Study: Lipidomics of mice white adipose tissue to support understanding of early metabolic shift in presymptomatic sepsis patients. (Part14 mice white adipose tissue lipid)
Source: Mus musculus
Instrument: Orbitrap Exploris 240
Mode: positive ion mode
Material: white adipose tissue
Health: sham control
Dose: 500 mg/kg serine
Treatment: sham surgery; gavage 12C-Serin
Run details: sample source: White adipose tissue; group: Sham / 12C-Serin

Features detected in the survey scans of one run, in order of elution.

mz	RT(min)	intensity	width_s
1081.362	14.01	4.6e5	3
1285.273	14.01	4.2e5	8
751.562	14.01	3.7e5	13
1265.208	14.01	3.6e5	3
1327.320	14.01	3.2e5	5
760.646	14.01	3.0e5	4
549.507	14.01	2.1e5	13
624.237	14.02	3.3e5	13
1308.297	14.02	2.5e5	3
1252.226	14.02	2.2e5	3
966.317	14.03	2.3e5	4
569.433	14.03	2.0e5	11
759.566	14.03	1.9e5	7
1288.271	14.03	1.7e5	9
1429.238	14.03	1.4e5	7
985.238	14.04	1.6e5	11
1159.364	14.04	1.4e5	3
1204.239	14.05	1.5e6	5
1218.254	14.05	1.4e6	5
1140.734	14.05	1.1e6	3
1067.644	14.05	4.5e5	3
1079.236	14.05	3.5e5	3
704.582	14.05	3.1e5	4
361.366	14.05	2.7e5	14
1217.238	14.05	2.0e5	5
220.935	14.05	1.9e5	13
777.233	14.05	1.6e5	8
924.272	14.05	1.6e5	7
331.248	14.05	1.6e5	12
521.327	14.05	1.4e5	8
1102.318	14.06	7.2e5	5
1208.298	14.06	6.8e5	4
1117.333	14.06	5.5e5	11
1096.218	14.06	5.3e5	4
1081.236	14.06	5.2e5	4
1080.236	14.06	4.7e5	5
1095.216	14.06	4.6e5	4
1197.140	14.06	3.7e5	7
626.572	14.06	3.2e5	4
631.527	14.06	3.1e5	3
1161.184	14.06	2.7e5	3
1039.251	14.06	2.7e5	3
668.619	14.06	2.4e5	6
1084.668	14.06	2.2e5	3
1160.187	14.06	2.2e5	3
949.199	14.06	2.2e5	3
1371.362	14.06	2.1e5	8
1373.363	14.06	1.9e5	8
278.893	14.06	1.5e5	10
736.631	14.06	1.4e5	3
851.252	14.06	1.4e5	8
644.495	14.06	1.4e5	11
660.490	14.06	1.3e5	5
710.519	14.07	2.3e5	13
1136.346	14.07	2.1e5	5
432.280	14.07	1.9e5	13
666.687	14.08	1.7e6	5
593.598	14.08	1.7e6	5
659.522	14.08	1.7e6	7
675.496	14.08	9.7e5	6
967.226	14.08	5.6e5	3
730.597	14.08	4.9e5	3
615.580	14.08	4.5e5	5
633.506	14.08	4.5e5	9
969.224	14.08	3.2e5	3
652.672	14.08	3.2e5	4
684.613	14.08	2.7e5	8
649.480	14.08	2.3e5	7
735.555	14.08	2.3e5	3
710.627	14.10	1.4e6	9
628.551	14.10	9.1e5	9
696.614	14.10	7.5e5	6
966.226	14.10	5.2e5	3
652.588	14.10	3.1e5	4
657.543	14.10	2.3e5	4
1477.245	14.10	2.1e5	10
1479.243	14.10	2.1e5	11
670.598	14.10	2.1e5	9
520.333	14.10	1.4e5	10
1281.378	14.11	1.4e5	3
860.733	14.12	2.5e5	7
677.500	14.12	1.9e5	6
624.636	14.12	1.8e5	8
740.555	14.12	1.7e5	7
1159.287	14.13	1.0e6	3
788.480	14.13	1.3e5	9
1144.273	14.14	1.2e6	4
1331.225	14.14	8.8e5	21
1158.286	14.14	8.5e5	4
1137.171	14.14	3.3e5	3
1251.225	14.14	2.8e5	4
752.563	14.14	2.6e5	7
983.257	14.14	2.5e5	4
1157.270	14.14	2.1e5	3
686.202	14.14	1.8e5	11
538.539	14.14	1.8e5	11
1156.184	14.14	1.7e5	5
1207.299	14.15	1.4e6	3
1206.303	14.15	9.5e5	3
1190.312	14.15	7.1e5	6
